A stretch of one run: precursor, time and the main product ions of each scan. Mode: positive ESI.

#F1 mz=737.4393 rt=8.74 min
(176.963, 38) (194.977, 70) (198.948, 920) (199.953, 29) (216.961, 173)
(273.161, 42) (409.166, 28) (435.183, 38) (461.221, 50) (483.205, 32)
(487.236, 64) (488.237, 21) (509.221, 65) (663.399, 30) (735.425, 29)
(737.439, 999)

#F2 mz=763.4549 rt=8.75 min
(102.087, 37) (146.948, 44) (176.964, 23) (198.948, 789) (216.961, 100)
(299.180, 53) (300.183, 19) (435.182, 41) (487.240, 65) (488.238, 29)
(509.224, 81) (510.221, 25) (535.435, 47) (581.456, 29) (705.450, 22)
(719.302, 26) (760.426, 26) (761.437, 27) (763.456, 999)

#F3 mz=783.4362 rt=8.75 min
(118.085, 13) (146.949, 36) (184.045, 30) (197.052, 6) (198.946, 10)
(209.051, 10) (249.089, 6) (268.980, 7) (270.966, 19) (271.966, 6)
(273.166, 22) (279.139, 6) (288.979, 6) (329.016, 11) (437.198, 6)
(555.219, 273) (556.224, 91) (557.219, 27) (575.502, 13) (597.483, 29)
(598.495, 18) (705.405, 6) (713.380, 8) (721.486, 8) (722.476, 7)
(723.481, 11) (780.439, 7) (780.553, 15) (781.434, 17) (781.563, 10)
(783.436, 999)

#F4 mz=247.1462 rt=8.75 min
(107.020, 44) (124.050, 999) (125.053, 53) (148.055, 234) (164.890, 138)
(165.084, 159) (189.085, 28)

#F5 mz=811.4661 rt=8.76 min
(123.005, 22) (195.070, 13) (198.949, 547) (216.960, 72) (268.981, 40)
(270.966, 32) (273.164, 19) (301.194, 21) (329.010, 22) (347.184, 75)
(348.185, 14) (385.170, 19) (437.198, 13) (489.254, 21) (511.242, 33)
(535.238, 18) (555.219, 191) (556.220, 42) (557.225, 32) (565.132, 31)
(581.237, 87) (582.236, 26) (583.249, 146) (584.258, 29) (589.479, 30)
(631.470, 17) (685.382, 24) (731.427, 29) (733.318, 14) (733.406, 42)
(737.423, 14) (740.448, 14) (741.438, 15) (808.443, 21) (809.451, 629)
(811.465, 999)

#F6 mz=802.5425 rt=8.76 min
(86.052, 116) (123.007, 54) (146.948, 869) (164.962, 58) (184.046, 174)
(186.968, 127) (198.948, 223) (216.962, 66) (237.201, 53) (254.962, 68)
(268.980, 183) (311.241, 80) (435.184, 50) (595.472, 73) (596.474, 56)
(597.487, 215) (598.493, 113) (617.454, 288) (618.449, 78) (619.473, 999)
(620.474, 448) (621.478, 169) (685.376, 59) (733.419, 53) (735.426, 51)
(737.440, 808) (738.441, 205) (739.449, 84) (741.454, 133) (743.395, 100)
(743.467, 560) (744.471, 194) (745.467, 57) (799.419, 70) (800.533, 101)
(802.544, 679)

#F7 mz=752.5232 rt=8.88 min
(86.051, 101) (124.962, 20) (146.949, 999) (147.952, 25) (164.961, 73)
(184.045, 342) (185.048, 25) (198.947, 22) (237.200, 38) (254.965, 21)
(439.217, 77) (440.224, 21) (476.305, 38) (498.290, 21) (547.470, 397)
(548.474, 139) (549.478, 60) (567.436, 57) (568.441, 47) (569.451, 652)
(570.455, 229) (571.462, 91) (691.429, 35) (692.446, 23) (693.450, 516)
(694.452, 219) (695.460, 77) (696.455, 22) (750.515, 25) (752.524, 595)

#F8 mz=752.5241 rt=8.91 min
(86.052, 99) (121.065, 21) (123.081, 26) (124.963, 24) (135.082, 53)
(146.949, 999) (164.962, 77) (184.045, 557) (198.949, 22) (237.201, 48)
(285.226, 33) (439.216, 72) (440.224, 20) (498.294, 27) (547.470, 400)
(548.472, 132) (549.475, 42) (567.442, 71) (568.440, 31) (569.453, 676)
(570.454, 332) (571.462, 77) (691.433, 50) (693.448, 502) (694.452, 205)
(695.459, 62) (750.511, 39) (752.525, 580)

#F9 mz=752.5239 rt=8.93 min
(86.052, 123) (95.042, 22) (121.063, 24) (135.081, 25) (146.948, 999)
(164.962, 75) (184.044, 661) (185.049, 21) (219.187, 37) (237.202, 66)
(285.222, 20) (439.212, 58) (476.300, 30) (545.457, 24) (547.470, 437)
(548.473, 134) (549.480, 59) (567.435, 32) (568.444, 22) (569.453, 693)
(570.456, 228) (571.462, 62) (691.431, 55) (692.441, 25) (693.448, 503)
(694.453, 216) (695.460, 78) (696.465, 26) (750.508, 28) (752.524, 467)

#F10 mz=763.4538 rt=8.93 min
(124.899, 27) (176.967, 29) (184.044, 179) (194.977, 80) (195.074, 22)
(198.949, 701) (199.953, 28) (216.957, 107) (223.073, 42) (240.946, 24)
(254.965, 34) (285.226, 83) (295.133, 23) (299.180, 92) (311.243, 92)
(313.256, 37) (325.223, 63) (326.229, 51) (413.200, 33) (435.179, 60)
(487.237, 57) (488.244, 38) (509.217, 102) (510.229, 24) (535.431, 513)
(536.433, 231) (537.421, 35) (551.251, 97) (552.255, 23) (593.452, 27)
(595.466, 50) (621.483, 29) (689.411, 47) (760.451, 22) (761.445, 104)
(763.455, 999)

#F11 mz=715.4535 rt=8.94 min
(95.042, 28) (109.060, 28) (121.063, 67) (154.980, 23) (184.047, 59)
(194.976, 999) (195.983, 25) (211.181, 25) (219.185, 28) (237.198, 108)
(254.960, 21) (311.243, 50) (487.235, 27) (521.453, 218) (522.459, 94)
(523.471, 74) (543.434, 109) (544.447, 38) (545.449, 32) (547.469, 304)
(548.472, 25) (575.504, 24) (715.454, 109)

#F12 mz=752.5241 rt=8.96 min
(83.040, 22) (86.052, 130) (95.042, 22) (121.062, 35) (135.079, 37)
(146.949, 999) (147.950, 26) (149.100, 21) (164.963, 83) (184.045, 979)
(185.050, 36) (219.184, 24) (237.198, 73) (285.223, 61) (311.249, 26)
(413.192, 24) (437.199, 25) (439.223, 65) (440.220, 28) (476.304, 52)
(498.292, 25) (545.453, 22) (547.470, 342) (548.474, 162) (549.491, 32)
(567.438, 35) (568.447, 21) (569.453, 579) (570.459, 213) (571.465, 85)
(692.443, 35) (693.449, 502) (694.449, 177) (695.451, 42) (750.509, 38)
(752.525, 490)

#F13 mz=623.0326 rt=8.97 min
(287.931, 42) (289.924, 39) (309.937, 40) (329.944, 44) (331.938, 87)
(333.937, 39) (351.947, 68) (353.941, 37) (393.961, 196) (413.968, 125)
(415.965, 108) (455.980, 106) (457.974, 51) (475.988, 188) (477.983, 340)
(478.986, 40) (540.004, 914) (541.007, 107) (558.016, 284) (623.032, 999)

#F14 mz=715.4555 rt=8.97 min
(81.023, 26) (95.045, 40) (97.061, 41) (107.043, 35) (109.062, 32)
(111.074, 24) (114.998, 22) (121.064, 21) (123.004, 22) (123.079, 40)
(149.101, 27) (176.962, 41) (184.043, 78) (194.975, 999) (195.979, 49)
(211.185, 29) (219.188, 21) (237.200, 73) (309.227, 20) (311.243, 61)
(479.242, 27) (521.450, 152) (522.455, 97) (523.472, 42) (541.431, 55)
(543.436, 69) (544.440, 45) (545.453, 38) (547.468, 370) (548.475, 34)
(559.423, 21) (561.441, 27) (715.452, 82)

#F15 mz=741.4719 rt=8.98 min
(123.078, 27) (124.962, 21) (184.046, 317) (185.047, 34) (194.976, 999)
(195.981, 55) (198.948, 68) (237.086, 22) (237.198, 24) (285.223, 78)
(293.228, 21) (476.309, 27) (479.332, 24) (487.240, 24) (495.432, 38)
(505.243, 22) (521.460, 29) (547.472, 121) (548.473, 34) (548.510, 26)
(549.481, 85) (550.486, 38) (569.450, 102) (570.450, 28) (587.470, 23)
(597.485, 24) (616.138, 23) (730.534, 20) (738.438, 77) (739.438, 57)
(741.470, 145)

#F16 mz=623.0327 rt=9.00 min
(289.928, 63) (290.912, 48) (291.924, 49) (329.942, 48) (331.942, 116)
(333.936, 41) (351.949, 60) (391.963, 45) (393.959, 183) (413.968, 127)
(415.963, 162) (455.982, 193) (457.976, 44) (475.988, 261) (477.983, 412)
(478.986, 46) (540.002, 886) (541.007, 108) (558.015, 378) (559.017, 43)
(623.031, 999)

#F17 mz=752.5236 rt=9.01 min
(86.053, 62) (97.057, 23) (124.965, 25) (146.949, 467) (164.958, 34)
(184.045, 999) (185.048, 53) (227.068, 24) (238.200, 21) (246.928, 38)
(284.950, 32) (285.228, 60) (367.001, 23) (439.215, 51) (494.310, 20)
(521.174, 22) (521.456, 60) (547.471, 215) (548.476, 83) (549.478, 23)
(568.448, 20) (569.450, 289) (570.456, 173) (571.463, 30) (691.427, 22)
(693.449, 204) (694.451, 149) (752.521, 306)

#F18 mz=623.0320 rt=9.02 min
(287.932, 42) (289.927, 57) (329.945, 41) (331.941, 105) (333.933, 35)
(351.945, 88) (393.961, 181) (413.966, 116) (415.961, 127) (455.981, 156)
(457.979, 65) (475.988, 195) (477.984, 338) (540.004, 953) (541.006, 82)
(558.014, 284) (559.017, 40) (623.032, 999)

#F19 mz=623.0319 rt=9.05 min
(125.954, 36) (269.917, 39) (289.926, 64) (291.922, 45) (329.944, 49)
(331.941, 108) (351.946, 90) (353.943, 37) (373.953, 39) (393.960, 178)
(413.969, 138) (415.963, 102) (455.981, 175) (457.977, 59) (475.987, 205)
(477.983, 374) (478.983, 38) (540.003, 999) (541.003, 102) (558.014, 301)
(559.019, 48) (623.032, 975)

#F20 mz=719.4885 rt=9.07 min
(83.040, 53) (95.044, 35) (97.061, 44) (109.066, 25) (111.076, 23)
(121.061, 78) (123.078, 29) (125.063, 28) (135.081, 72) (137.096, 39)
(149.102, 25) (177.134, 39) (184.046, 42) (194.974, 99) (197.055, 28)
(219.188, 49) (220.189, 26) (237.198, 208) (238.207, 26) (309.224, 26)
(311.247, 66) (312.244, 30) (523.481, 24) (545.446, 46) (546.468, 32)
(547.469, 999) (548.469, 357) (549.480, 176) (550.484, 79)

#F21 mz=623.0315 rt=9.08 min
(269.917, 38) (289.927, 62) (329.944, 37) (331.940, 95) (333.936, 47)
(351.949, 53) (393.962, 180) (395.960, 38) (413.968, 120) (415.963, 106)
(455.981, 189) (457.977, 48) (475.988, 211) (477.984, 361) (540.002, 935)
(541.007, 133) (558.014, 328) (623.032, 999)

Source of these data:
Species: Pseudo-nitzschia multistriata
Instrument: impact HD
Preparation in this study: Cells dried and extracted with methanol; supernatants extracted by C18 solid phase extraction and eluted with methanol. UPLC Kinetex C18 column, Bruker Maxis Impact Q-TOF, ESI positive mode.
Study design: and exo-metabolomes of different Pseudo-nitzschia multistriata diatom strains were profiled by LC-MS/MS. Cell pellets (endometabolome) and culture medium extracts (exometabolome) from many strains were analysed, together with medium blanks and QC runs.
Material: cells (endometabolome)
Title: Pseudo-nitzschia multistriata
Keywords: Pseudo-nitzschia, Natural Products, Endometabolome, Exometabolome
